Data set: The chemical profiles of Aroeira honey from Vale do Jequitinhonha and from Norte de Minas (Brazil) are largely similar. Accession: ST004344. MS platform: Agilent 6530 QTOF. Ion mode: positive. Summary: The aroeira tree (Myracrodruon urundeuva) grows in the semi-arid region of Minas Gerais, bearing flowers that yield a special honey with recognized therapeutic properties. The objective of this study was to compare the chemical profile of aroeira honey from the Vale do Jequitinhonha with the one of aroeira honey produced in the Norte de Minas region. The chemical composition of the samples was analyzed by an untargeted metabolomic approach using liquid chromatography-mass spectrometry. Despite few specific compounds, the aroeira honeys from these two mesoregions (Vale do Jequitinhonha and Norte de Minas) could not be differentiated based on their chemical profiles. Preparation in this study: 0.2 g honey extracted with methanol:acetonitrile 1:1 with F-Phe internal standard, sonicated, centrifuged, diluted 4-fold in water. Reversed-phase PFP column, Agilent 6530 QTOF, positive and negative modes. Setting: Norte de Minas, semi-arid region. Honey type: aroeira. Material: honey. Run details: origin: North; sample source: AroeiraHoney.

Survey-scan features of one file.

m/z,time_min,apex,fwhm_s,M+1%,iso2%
419.316,2.18,1.2e3,6,-,-
240.943,2.19,2.4e3,27,-,-
113.964,2.19,1.9e3,7,-,-
122.968,2.19,1.2e3,3,-,-
118.086,2.20,2.0e3,4,-,-
152.982,2.20,1.2e3,8,-,-
120.907,2.20,1.0e3,4,-,-
274.141,2.21,1.5e3,7,-,-
457.272,2.21,2.4e3,6,29,-
431.241,2.22,1.8e3,6,-,-
369.280,2.22,1.1e3,6,-,-
579.363,2.22,1.0e3,6,-,-
410.847,2.23,1.2e3,2,-,-
124.923,2.24,3.7e3,2,-,-
266.842,2.24,2.8e3,3,-,-
190.913,2.24,2.6e3,3,-,-
426.821,2.24,1.8e3,3,-,-
442.795,2.24,1.8e3,3,-,-
320.870,2.24,1.7e3,2,-,-
280.819,2.25,4.3e3,2,-,-
292.846,2.25,3.2e3,3,-,-
212.851,2.25,2.9e3,4,-,-
276.871,2.25,2.2e3,2,-,-
510.783,2.25,1.9e3,2,-,-
208.885,2.25,1.7e3,3,-,-
516.730,2.25,1.3e3,3,-,-
122.096,2.26,1.9e3,4,-,-
326.813,2.26,1.2e3,4,-,-
331.131,2.27,1.2e3,6,-,-
231.989,2.27,1.0e3,2,-,-
409.272,2.27,3.6e3,7,26,22
345.147,2.27,1.6e3,5,-,-
400.171,2.27,1.1e3,4,-,-
202.068,2.28,2.7e3,2,-,-
246.094,2.29,2.9e3,4,-,-
356.085,2.29,2.4e3,4,-,-
393.295,2.29,1.3e3,6,-,-
381.139,2.29,1.1e3,2,-,-
138.963,2.30,2.1e3,6,-,-
340.112,2.30,1.4e3,5,-,-
176.092,2.31,4.6e3,4,-,-
256.129,2.31,3.3e3,5,-,-
480.182,2.31,3.2e3,9,25,-
190.098,2.31,3.0e3,4,21,-
288.111,2.31,2.3e3,4,-,-
218.104,2.31,2.1e3,4,-,-
368.154,2.31,1.9e3,4,-,-
236.110,2.31,1.9e3,6,-,-
266.125,2.31,1.8e3,3,-,-
329.172,2.31,1.4e3,5,-,-
152.979,2.31,1.2e3,6,-,-
166.959,2.31,1.0e3,5,-,-
413.267,2.32,3.8e3,8,32,-
224.113,2.32,3.2e3,3,-,-
128.951,2.32,2.3e3,7,-,-
294.119,2.32,1.9e3,6,-,-
140.958,2.32,1.8e3,6,-,-
170.082,2.32,1.5e3,9,-,-
254.115,2.32,1.4e3,5,-,-
272.122,2.32,1.3e3,4,-,-
279.161,2.32,1.1e3,4,-,-
136.931,2.32,3.6e3,6,-,-
312.129,2.32,2.6e3,4,-,-
140.955,2.32,1.6e3,5,-,-
386.166,2.32,1.5e3,4,-,-
125.034,2.32,1.5e3,8,-,-
122.057,2.32,1.4e3,4,-,-
100.956,2.32,1.2e3,5,-,-
124.088,2.32,1.2e3,6,-,-
133.927,2.32,1.2e3,5,-,-
141.958,2.32,1.1e3,5,-,-
118.920,2.33,3.7e3,6,-,-
146.081,2.33,2.4e3,6,-,-
391.285,2.33,1.6e3,8,-,-
113.964,2.33,1.5e3,6,-,-
122.060,2.33,1.4e3,7,-,-
148.097,2.34,2.4e3,5,-,-
120.953,2.34,2.0e3,7,-,-
116.976,2.35,4.0e3,8,-,-
100.932,2.35,1.6e3,8,-,-
231.098,2.35,1.5e3,5,-,-
279.157,2.35,1.4e3,3,-,-
436.340,2.35,1.3e3,2,-,-
152.903,2.35,1.2e3,6,-,-
141.001,2.35,1.1e3,3,-,-
134.892,2.35,9.9e2,5,-,-
118.086,2.36,2.6e3,5,-,-
131.930,2.36,2.2e3,7,-,-
229.118,2.36,2.0e3,4,-,-
109.944,2.36,1.3e3,2,-,-
167.033,2.36,1.2e3,6,-,-
125.929,2.36,1.1e3,2,-,-
923.013,2.37,2.4e3,8,-,-
122.096,2.37,2.2e3,3,-,-
280.995,2.37,1.9e3,4,-,-
161.060,2.37,1.8e3,9,-,-
249.046,2.37,1.7e3,2,-,-
152.071,2.37,1.7e3,6,-,-
267.210,2.37,1.6e3,3,-,-
190.105,2.38,3.5e3,3,-,-
